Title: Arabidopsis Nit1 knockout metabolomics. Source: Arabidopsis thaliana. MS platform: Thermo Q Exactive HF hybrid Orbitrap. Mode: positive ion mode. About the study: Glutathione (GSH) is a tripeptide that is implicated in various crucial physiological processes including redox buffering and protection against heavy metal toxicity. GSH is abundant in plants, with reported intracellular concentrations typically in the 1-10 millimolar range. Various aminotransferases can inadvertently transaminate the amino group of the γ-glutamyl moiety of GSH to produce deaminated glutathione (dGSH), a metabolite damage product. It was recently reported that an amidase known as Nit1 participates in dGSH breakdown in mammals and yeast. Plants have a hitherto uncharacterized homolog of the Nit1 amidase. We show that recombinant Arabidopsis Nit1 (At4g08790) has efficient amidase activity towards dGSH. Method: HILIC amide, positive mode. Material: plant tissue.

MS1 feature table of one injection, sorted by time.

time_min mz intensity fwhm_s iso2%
3.82 254.1025 2.0e6 2 -
3.82 233.0594 1.3e6 6 -
3.82 192.0657 1.2e6 5 -
3.82 147.0653 2.6e6 14 -
3.82 118.0653 2.6e6 9 -
3.82 199.0967 2.4e6 14 -
3.82 347.0567 2.2e6 1 -
3.82 267.0996 2.1e6 1 -
3.82 123.1170 1.8e6 6 -
3.82 310.1500 1.8e6 11 -
3.82 228.1234 1.5e6 3 -
3.82 181.0861 1.3e6 11 -
3.82 124.0394 1.2e6 3 -
3.82 258.0613 1.2e6 2 -
3.82 129.0548 1.2e6 21 -
3.83 246.1703 7.1e6 2 -
3.83 213.1488 6.7e6 2 -
3.83 194.0485 6.3e6 2 -
3.83 282.1551 5.0e6 12 -
3.83 138.0188 4.7e6 2 -
3.83 240.0869 4.2e6 2 -
3.83 282.0976 3.9e6 9 -
3.83 85.0649 3.2e6 6 -
3.83 193.1226 3.2e6 2 -
3.83 238.0860 3.0e6 1 -
3.83 264.1268 2.9e6 1 -
3.83 162.0586 2.9e6 3 -
3.83 263.0952 2.5e6 1 -
3.83 277.1109 2.4e6 1 -
3.83 135.1169 2.4e6 2 -
3.83 571.4730 2.4e6 1 -
3.83 227.1280 2.1e6 2 -
3.83 760.5129 1.8e6 1 -
3.83 195.1383 1.7e6 2 -
3.83 358.1501 1.5e6 8 -
3.83 762.5285 1.5e6 1 -
3.83 140.0344 1.3e6 2 -
3.83 133.1013 1.3e6 2 -
3.83 236.1131 1.3e6 3 -
3.83 151.1119 1.3e6 3 -
3.83 549.4885 1.3e6 1 -
3.83 98.0602 1.3e6 2 -
3.83 249.0796 1.2e6 1 -
3.83 342.1764 1.2e6 11 -
3.84 432.2597 2.0e6 6 -
3.85 230.1026 1.9e6 6 -
3.87 88.0758 3.6e6 16 -
3.88 124.0395 7.7e6 7 -
3.88 146.0636 3.8e6 38 -
3.88 353.1923 3.0e6 8 -
3.88 409.1838 2.8e6 5 -
3.88 85.0649 2.3e6 6 -
3.88 174.1127 1.6e6 10 -
3.88 361.1498 1.5e6 8 -
3.88 92.0370 1.3e6 3 -
3.89 100.0758 9.3e6 61 -
3.89 163.0755 2.8e6 2 -
3.91 104.1071 2.1e6 5 -
3.92 257.1499 1.5e6 10 -
3.95 103.0544 2.3e6 3 -
3.95 365.1212 3.3e6 7 -
3.97 164.0789 1.5e6 9 -
3.99 194.1543 1.4e6 115 -
3.99 381.0952 1.2e6 8 -
4.00 131.0493 7.5e6 8 -
4.00 146.0636 3.4e6 2 -
4.00 395.1318 3.3e6 8 -
4.00 103.0544 2.6e6 3 -
4.00 411.1057 1.8e6 7 7
4.00 113.0598 1.2e6 19 -
4.02 211.0968 3.1e6 8 -
4.02 118.0653 2.7e6 12 -
4.02 104.1071 3.3e6 7 -
4.02 281.1406 1.1e6 7 -
4.05 88.0758 3.5e6 6 -
4.05 162.0551 6.1e6 11 -
4.05 323.1639 2.3e6 12 5
4.09 118.0653 2.5e6 3 -
4.09 146.0636 3.2e6 8 -
4.09 148.0606 2.0e6 7 -
4.10 188.1284 2.7e6 52 -
4.13 170.1178 5.1e6 54 -
4.13 118.0653 2.2e6 9 -
4.13 225.0871 1.4e6 5 -
4.14 88.0758 3.3e6 8 -
4.19 189.1276 5.1e6 6 -
4.19 314.1813 3.7e6 11 -
4.19 289.0558 3.5e6 9 -
4.19 503.3220 2.6e6 8 -
4.19 379.0964 1.8e6 7 -
4.19 105.0701 1.3e6 6 -
4.19 310.1500 1.3e6 9 -
4.22 163.0755 9.2e6 5 -
4.22 207.1383 4.8e6 11 -
4.22 146.0636 3.4e6 50 -
4.22 204.1420 1.8e6 8 -
4.23 306.1187 1.8e6 7 -
4.23 280.1395 1.3e6 8 -
4.23 131.0493 4.6e6 6 -
4.26 380.1921 6.9e6 9 -
4.26 144.9823 4.8e6 35 -
4.26 127.0391 3.7e6 15 -
4.26 323.2585 1.5e6 11 -
4.26 385.1475 1.4e6 8 -
4.27 316.0668 3.0e6 18 -
4.27 219.1018 2.2e6 11 -
4.27 151.0756 1.8e6 7 -
4.27 298.0562 1.3e6 11 -
4.27 207.1018 1.2e6 5 -
4.27 418.2076 1.1e6 7 -
4.27 236.1132 2.6e6 6 -
4.27 225.1124 2.1e6 5 -
4.28 243.1230 2.3e6 5 -
4.28 146.9805 2.3e6 101 -
4.28 261.1337 1.8e6 4 -
4.28 191.1028 1.3e6 7 -
4.28 115.0755 1.1e6 6 -
4.29 103.0544 2.8e6 6 -
4.30 136.0619 2.0e6 2 -
4.31 540.2448 6.0e6 10 -
4.31 103.0544 3.7e6 4 -
4.31 88.0758 3.1e6 5 -
4.31 180.0869 2.7e6 10 -
4.31 405.2319 2.2e6 11 -
4.31 284.1132 1.6e6 14 -
4.33 391.1798 9.5e6 10 -
4.33 365.1212 2.6e6 11 -
4.33 118.0653 2.4e6 13 -
4.33 164.0789 2.0e6 10 -
4.33 319.1293 2.0e6 10 -
4.33 541.2482 1.8e6 10 -
4.33 756.5544 1.3e6 5 -
4.33 566.1876 1.2e6 11 -
4.33 362.1712 1.2e6 11 -
4.33 758.5698 1.2e6 8 -
4.35 211.0968 4.2e6 10 -
4.36 291.1740 2.3e6 9 -
4.37 289.0922 7.7e6 12 2
4.37 161.0599 6.3e6 10 -
4.37 268.1395 6.0e6 10 -
4.37 321.1450 4.4e6 8 -
4.37 409.1838 2.6e6 6 -
4.37 133.0649 2.5e6 10 -
4.37 411.1057 2.1e6 7 -
4.37 369.1912 2.0e6 6 -
4.38 291.2361 2.3e6 9 -
4.39 395.1318 4.6e6 7 4
4.39 318.1552 2.0e6 12 -
4.39 182.0814 1.9e6 9 -
4.39 508.2038 1.5e6 4 -
4.43 88.0758 3.4e6 6 -
4.44 538.2291 2.9e6 6 -
4.44 227.0916 1.7e6 7 -
4.44 137.0591 1.6e6 8 -
4.46 144.0657 3.5e6 2 -
4.48 257.1135 2.2e6 7 -
4.48 302.1238 1.5e6 7 -
4.48 492.1507 2.7e6 7 6
4.50 126.0551 3.7e6 4 -
4.51 144.0657 8.5e6 5 -
4.52 197.1732 2.3e6 116 -
4.53 343.1757 4.0e6 7 -
4.53 348.2022 2.0e6 14 -
4.54 282.0977 1.6e6 7 -
4.55 130.1592 3.1e6 44 -
4.56 308.1321 1.2e6 8 -
4.57 237.1173 4.5e6 12 9
4.57 166.0726 1.7e6 9 -
4.61 296.1345 9.3e6 7 -
4.61 136.0620 4.9e6 5 -
4.61 87.0806 2.3e6 6 -
4.61 279.1079 2.3e6 8 -
4.61 280.1395 2.1e6 8 -
4.61 117.0548 1.8e6 8 -
4.61 221.1210 1.4e6 6 -
4.61 211.1332 1.2e6 6 -
4.63 210.0612 3.5e6 4 -
4.63 379.0963 1.7e6 5 -
4.63 181.0531 1.7e6 5 -
4.64 284.1708 9.7e6 5 2
4.64 404.1920 7.6e6 5 3
4.64 162.0551 3.9e6 4 -
4.64 238.1098 3.5e6 10 -
4.64 138.1279 3.2e6 10 -
4.64 87.0806 3.0e6 3 -
4.64 218.1034 2.7e6 10 -
4.64 378.1764 2.2e6 8 -
4.64 478.1241 2.1e6 10 -
4.64 289.1262 1.9e6 5 -
4.64 219.1018 1.5e6 9 -
4.64 111.0554 1.4e6 43 -
4.64 361.1974 1.4e6 5 -
4.64 225.1124 1.4e6 5 -
4.64 85.0285 1.3e6 5 -
4.64 230.1393 1.2e6 21 -
4.64 320.1345 1.2e6 8 -
4.64 366.2127 2.7e6 5 -
4.64 145.0497 1.5e6 6 -
4.64 503.3220 1.5e6 5 -
4.64 180.0868 1.3e6 5 -
